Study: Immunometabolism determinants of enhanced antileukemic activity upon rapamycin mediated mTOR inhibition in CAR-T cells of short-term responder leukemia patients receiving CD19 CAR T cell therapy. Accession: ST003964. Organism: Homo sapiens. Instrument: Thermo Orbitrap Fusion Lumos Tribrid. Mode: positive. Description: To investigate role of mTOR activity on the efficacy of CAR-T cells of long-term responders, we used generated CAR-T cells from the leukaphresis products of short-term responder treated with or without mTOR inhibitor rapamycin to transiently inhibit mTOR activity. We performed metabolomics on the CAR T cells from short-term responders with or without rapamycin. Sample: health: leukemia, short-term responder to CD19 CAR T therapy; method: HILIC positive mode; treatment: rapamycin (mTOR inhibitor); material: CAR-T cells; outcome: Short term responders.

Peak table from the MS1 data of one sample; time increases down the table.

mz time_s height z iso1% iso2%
138.0914 611 1.9e5 - - -
133.0972 611 1.7e5 - - -
328.9971 613 2.6e5 - - -
116.0706 613 2.0e5 - - -
150.0584 613 1.4e5 - - -
229.0038 613 1.1e5 - - -
83.0604 613 1.4e6 - - -
88.0757 613 3.3e5 - - -
291.0415 614 8.3e5 - - -
122.0811 614 6.0e5 1 6 -
251.0698 614 1.3e5 - - -
275.0674 614 1.1e6 1 8 8
663.4533 614 1.5e5 - - -
136.0618 614 1.4e5 - - -
313.0234 615 6.1e5 1 10 12
124.0869 615 6.1e5 - - -
91.0502 615 1.8e5 - - -
197.1284 616 1.2e5 - - -
239.1490 616 1.4e5 - - -
252.0198 617 4.9e5 - - -
210.9931 617 2.1e5 - - -
175.0013 617 1.9e5 - - -
247.0939 617 1.7e5 - - -
332.0589 617 1.7e5 - - -
288.2536 617 1.3e5 - - -
200.0046 617 1.3e5 - - -
297.0494 617 4.8e5 - - -
101.0709 617 1.2e5 - - -
141.9834 617 1.2e5 - - -
273.0307 618 8.0e5 1 11 11
81.0447 618 5.7e5 - - -
228.0198 618 3.8e5 - - -
146.0924 618 1.3e5 - - -
199.9990 618 1.2e5 - - -
257.0567 619 1.3e6 1 9 5
97.9913 619 1.5e5 - - -
139.9879 619 2.8e5 - - -
297.9913 619 1.4e5 - - -
184.0455 620 1.1e5 - - -
195.1227 620 6.2e5 - - -
128.0818 620 3.0e5 - - -
89.0709 620 1.2e5 - - -
98.9752 620 1.2e5 - - -
154.0050 620 1.1e5 - - -
200.9966 621 7.6e5 1 14 17
165.0509 621 5.5e5 - - -
151.0965 621 3.8e5 - - -
104.9923 621 1.8e5 - - -
721.5060 621 1.6e5 - - -
205.9825 621 1.3e5 - - -
178.1227 621 1.1e5 - - -
122.0812 622 7.8e5 - - -
125.1073 622 7.7e5 - - -
124.0869 622 6.3e5 1 9 -
130.1590 622 4.8e5 - - -
102.0549 622 3.0e5 - - -
190.0087 622 1.6e5 - - -
314.0573 622 1.5e5 - - -
158.0125 622 4.9e5 - - -
131.1178 622 3.2e5 - - -
157.9746 622 3.0e5 - - -
182.0318 622 1.8e5 - - -
158.1539 622 1.4e5 - - -
200.0230 623 9.0e5 - - -
225.2075 623 5.9e5 - - -
279.0388 623 3.0e5 - - -
86.0964 623 2.4e5 - - -
194.1175 623 1.7e5 - - -
152.0473 623 1.7e5 - - -
104.0706 623 1.5e5 - - -
157.1084 623 1.4e5 - - -
276.1013 623 1.4e6 1 12 5
81.0447 623 5.0e5 - - -
239.1061 623 2.1e5 - - -
129.0658 623 2.0e5 - - -
353.2433 623 1.4e5 - - -
298.0834 624 4.9e5 - - -
242.0775 624 4.9e5 - - -
329.1673 624 3.0e5 - - -
219.0266 624 2.1e5 - - -
224.1046 624 2.0e5 - - -
187.0577 624 1.9e5 - - -
307.1857 624 1.7e5 - - -
244.0729 624 1.7e5 - - -
114.0662 624 1.6e5 - - -
349.2337 624 1.5e5 - - -
156.1132 624 1.4e5 - - -
213.0904 624 1.4e5 - - -
295.0958 624 1.2e5 - - -
125.1303 625 9.2e5 - - -
79.1247 625 5.2e5 - - -
162.9070 625 2.4e5 - - -
246.0865 625 2.3e5 - - -
430.1616 625 2.1e5 - - -
127.1335 625 1.9e5 - - -
107.9668 625 1.9e5 - - -
83.0683 625 1.6e5 - - -
287.1132 625 1.5e5 - - -
230.1090 625 1.3e5 - - -
72.0807 625 1.2e5 - - -
187.1441 625 1.2e6 - - -
133.9824 625 7.1e5 - - -
186.0744 625 7.1e5 - - -
328.0897 625 4.7e5 - - -
180.9785 625 4.5e5 - - -
359.1245 625 3.1e5 - - -
164.9300 625 1.6e5 - - -
226.9880 626 1.0e6 - - -
274.0832 626 9.8e5 - - -
262.9816 626 9.0e5 - - -
102.1277 626 8.2e5 - - -
358.0677 626 7.9e5 - - -
202.9693 626 6.9e5 - - -
271.9731 626 2.8e5 - - -
169.0941 626 1.4e6 - - -
333.1003 626 1.2e6 - - -
128.9535 626 1.1e6 - - -
344.9843 626 9.1e5 - - -
297.9887 626 7.7e5 - - -
296.0653 626 7.5e5 - - -
162.0501 626 5.6e5 - - -
826.1237 627 1.3e6 - - -
638.9982 627 1.1e6 - - -
374.9626 627 8.6e5 - - -
178.2867 627 8.5e5 - - -
448.9786 627 4.6e5 - - -
597.5125 628 1.1e6 - - -
556.0091 629 1.1e6 - - -
324.0409 629 9.1e5 - - -
802.5192 629 1.2e6 - - -
244.9540 629 1.0e6 - - -
160.0345 629 8.4e5 - - -
87.7513 629 8.4e5 - - -
146.0189 629 7.0e5 - - -
747.0009 629 6.2e5 - - -
108.2526 630 7.6e5 - - -
128.7537 630 5.1e5 - - -
843.5202 631 9.8e5 - - -
108.2505 631 8.3e5 - - -
87.7497 631 8.2e5 - - -
283.0141 631 7.9e5 - - -
75.4470 631 7.0e5 - - -
128.7513 631 6.4e5 - - -
268.9666 631 1.3e6 - - -
104.9973 631 1.3e6 - - -
664.9982 631 9.8e5 - - -
75.4458 631 8.3e5 - - -
84.5573 631 4.8e5 - - -
543.9826 632 8.5e5 - - -
584.9836 632 8.4e5 - - -
526.9877 632 6.6e5 - - -
721.0026 633 9.9e5 - - -
456.9659 633 5.9e5 - - -
374.9626 633 8.2e5 - - -
538.9684 633 6.9e5 - - -
366.9752 633 5.8e5 - - -
284.9724 634 1.1e6 - - -
562.9909 634 9.3e5 - - -
102.1277 634 7.6e5 - - -
426.9878 634 5.0e5 - - -
202.9693 634 5.0e5 - - -
439.9562 634 2.0e5 - - -
480.9883 635 1.2e6 - - -
295.0008 635 9.5e5 - - -
644.9944 635 5.2e5 - - -
545.9818 635 3.8e5 - - -
108.0114 635 3.5e5 - - -
251.0367 635 3.3e5 - - -
95.0604 635 3.2e5 - - -
726.9970 635 2.2e5 - - -
335.1097 635 2.1e5 - - -
185.9599 635 1.7e5 - - -
463.9785 635 5.9e5 - - -
143.0485 635 5.0e5 - - -
420.0153 635 4.4e5 - - -
441.9969 635 4.1e5 - - -
398.0328 635 3.6e5 - - -
290.0782 635 2.2e5 - - -
209.9784 635 1.9e5 - - -
417.9910 635 1.6e5 - - -
400.9810 635 1.5e5 - - -
118.1226 636 1.3e6 - - -
124.0868 636 2.4e5 - - -
362.9573 636 2.2e5 - - -
357.9534 636 2.2e5 - - -
309.9474 636 1.6e5 - - -
74.0964 636 9.2e5 - - -
106.0862 636 4.3e5 - - -
81.0447 636 4.1e5 - - -
362.9823 636 3.1e5 - - -
104.9882 636 2.7e5 - - -
280.9792 636 2.5e5 - - -
247.0041 636 1.7e5 - - -
444.9851 636 1.6e5 - - -
250.1778 636 1.4e5 - - -
133.9824 637 1.3e6 - - -
86.0964 637 3.2e5 - - -
265.1773 637 1.8e5 - - -
215.1254 637 1.2e5 - - -
217.1047 637 7.6e5 - - -
180.9785 637 4.4e5 - - -
379.9915 637 2.6e5 - - -
280.9543 637 2.4e5 - - -
246.9511 637 1.3e5 - - -
297.9888 638 1.1e6 1 6 -
147.9982 638 2.4e5 - - -
230.0014 638 1.6e5 - - -
74.0964 639 1.0e6 - - -
312.0045 639 2.3e5 - - -
543.9980 639 2.0e5 - - -
155.9644 639 1.4e5 - - -
128.9535 639 1.0e6 - - -
344.9846 639 9.9e5 1 11 -
262.9816 639 9.6e5 1 9 -
226.9881 639 6.3e5 - - -
162.0137 639 2.7e5 - - -
271.9729 639 2.7e5 - - -
130.0499 639 1.6e5 - - -
148.0605 639 1.6e5 - - -
244.0171 639 1.3e5 - - -
215.9856 639 1.3e5 - - -
246.9332 639 1.3e5 - - -
164.9300 640 2.0e5 - - -
326.0198 640 1.4e5 - - -
179.0353 640 1.4e6 1 5 48
125.1073 640 5.0e5 - - -
80.9478 640 1.5e5 - - -
222.0052 640 1.2e5 - - -
353.0104 641 9.6e5 - - -
256.0169 641 7.7e5 - - -
338.0200 641 6.4e5 1 13 -
420.0229 641 2.2e5 - - -
246.9636 641 2.1e5 - - -
228.9974 641 2.1e5 - - -
422.0326 641 1.6e5 - - -
340.0293 642 7.1e5 1 8 -
118.0862 642 3.4e5 - - -
299.9982 642 3.0e5 - - -
437.0232 642 2.8e5 - - -
249.0260 642 4.9e5 - - -
506.0445 642 3.2e5 - - -
325.0383 642 3.2e5 - - -
278.0162 642 2.7e5 - - -
336.0015 642 2.3e5 - - -
466.0131 642 1.8e5 - - -
83.0604 643 1.4e6 - - -
318.0475 643 1.3e6 1 10 -
130.1590 643 3.6e5 - - -
484.0626 643 1.4e5 - - -
491.0537 643 1.3e5 - - -
628.0961 643 1.3e5 - - -
158.1540 643 1.3e5 - - -
643.0873 643 1.1e5 - - -
125.1073 643 7.5e5 - - -
124.0869 643 4.6e5 - - -
182.9969 643 3.1e5 - - -
359.1245 643 2.2e5 - - -
325.2124 643 1.6e5 - - -
162.9978 643 1.4e5 - - -
74.0964 644 1.4e6 - - -
106.0862 644 9.6e5 - - -
102.1277 644 5.9e5 - - -
166.0167 644 5.0e5 - - -
687.0508 644 4.3e5 1 20 -
332.0324 644 3.5e5 - - -
310.0505 644 3.5e5 - - -
122.0812 644 3.0e5 - - -
354.0141 644 2.8e5 - - -
349.0124 644 2.8e5 1 11 -
305.0398 644 2.6e5 - - -
202.0324 644 2.3e5 - - -
314.0196 644 1.9e5 - - -
145.0972 644 1.8e5 - - -
449.0730 644 1.7e5 - - -
152.0473 644 1.6e5 - - -
520.0293 644 1.4e5 - - -
328.9228 644 1.3e5 - - -
371.1010 644 1.2e5 - - -
477.0719 644 1.0e6 1 19 -
370.9942 644 2.1e5 - - -
621.1053 644 1.8e5 - - -
665.0692 645 4.9e5 - - -
173.1285 645 2.5e5 - - -
327.0307 645 1.9e5 - - -
288.9302 645 1.2e5 - - -
286.9819 646 2.0e5 - - -
243.0092 646 1.8e5 - - -
308.9639 646 1.8e5 - - -
451.0646 646 1.7e5 - - -
498.0476 646 1.6e5 - - -
493.0375 646 1.2e5 - - -
452.9974 646 1.1e5 - - -
241.0854 646 1.0e6 1 6 -
263.0673 646 4.8e5 - - -
285.0494 646 3.7e5 - - -
252.0006 646 2.4e5 - - -
439.9980 646 1.9e5 - - -
429.0830 646 1.7e5 - - -
204.9788 646 1.4e5 - - -
273.9825 647 3.6e5 - - -
267.9681 647 1.2e5 - - -
519.0259 647 1.1e5 - - -
353.0108 647 6.3e5 - - -
162.0087 647 2.9e5 - - -
437.0233 647 2.5e5 - - -
412.9793 647 1.4e5 - - -
395.0128 647 1.3e5 - - -
164.0069 647 1.2e5 - - -
102.1277 648 6.0e5 - - -
170.1004 648 3.2e5 - - -
435.0137 648 2.7e5 1 17 -
284.9725 648 2.7e5 - - -
228.9974 648 2.7e5 - - -
311.0006 648 1.5e5 - - -
244.9541 648 1.3e5 - - -
121.9662 648 1.3e5 - - -
517.0158 648 1.2e5 - - -
80.9478 648 1.2e5 - - -
433.0046 649 9.0e5 1 10 -
262.9817 649 8.1e5 1 7 -
344.9845 649 6.1e5 1 11 17
128.9535 649 5.0e5 - - -
226.9880 649 2.5e5 - - -
515.0073 649 2.5e5 - - -
292.9599 649 2.4e5 - - -
426.9878 649 2.1e5 - - -
254.9829 649 2.0e5 - - -
142.9481 649 2.0e5 - - -
107.9668 649 1.5e5 - - -
663.4533 649 1.4e5 - - -
247.0041 649 1.4e5 - - -
302.9398 649 1.2e5 - - -
271.9730 649 1.2e5 - - -
147.9981 649 1.1e5 - - -
202.9693 649 2.0e5 - - -
246.9635 649 1.7e5 - - -
158.0125 649 1.6e5 - - -
280.9544 649 1.6e5 - - -
118.9716 649 1.3e5 - - -
273.1674 649 1.2e5 - - -
189.0004 649 1.2e5 - - -
162.9070 650 1.1e5 - - -
521.0357 650 9.1e5 1 17 -
499.0540 650 8.9e5 - - -
477.0719 650 3.9e5 - - -
529.0801 651 7.8e5 - - -
551.0623 651 5.5e5 - - -
507.0982 651 4.0e5 1 24 -
335.0660 651 1.3e5 - - -
182.9970 651 1.2e5 - - -
106.0862 652 7.1e5 1 5 -
559.1063 652 7.0e5 - - -
125.1073 652 6.6e5 - - -
102.1277 652 6.2e5 - - -
319.1011 652 3.0e5 - - -
515.1426 652 2.4e5 - - -
362.0607 652 1.8e5 - - -
340.0787 652 1.6e5 - - -
721.5061 652 1.5e5 1 67 -
379.0390 652 1.1e5 - - -
268.0963 652 1.0e6 1 9 6
290.0784 652 6.8e5 1 10 -
581.0884 652 4.2e5 - - -
537.1247 652 3.9e5 - - -
329.1572 652 1.4e5 - - -
777.1297 652 1.2e5 - - -
175.0673 653 4.7e5 - - -
317.0082 653 2.1e5 - - -
228.0199 653 1.8e5 - - -
288.2536 653 1.6e5 - - -
246.0521 653 1.5e5 - - -
456.0874 653 1.5e5 - - -
387.0736 653 1.3e5 - - -
561.1338 653 1.3e5 - - -
251.9698 653 1.2e5 - - -
348.1239 653 1.1e6 - - -
589.1328 653 9.7e5 - - -
545.1690 653 9.6e5 - - -
567.1507 653 7.3e5 - - -
370.1057 653 7.2e5 - - -
213.0232 653 5.0e5 - - -
611.1148 653 4.8e5 - - -
523.1869 653 4.1e5 - - -
392.0878 653 3.7e5 - - -
343.1101 653 3.3e5 - - -
365.0918 653 3.1e5 - - -
218.0279 653 2.8e5 - - -
414.0698 653 2.5e5 - - -
282.0269 653 2.3e5 - - -
366.0084 653 1.9e5 - - -
224.0702 653 1.9e5 - - -
544.1656 653 1.7e5 - - -
429.0677 653 1.7e5 - - -
279.0523 653 1.7e5 - - -
539.1520 653 1.5e5 - - -
387.0838 653 1.5e5 - - -
373.1133 653 1.3e5 - - -
517.1703 653 1.3e5 - - -
588.1293 653 1.2e5 - - -
232.0590 654 1.9e5 - - -
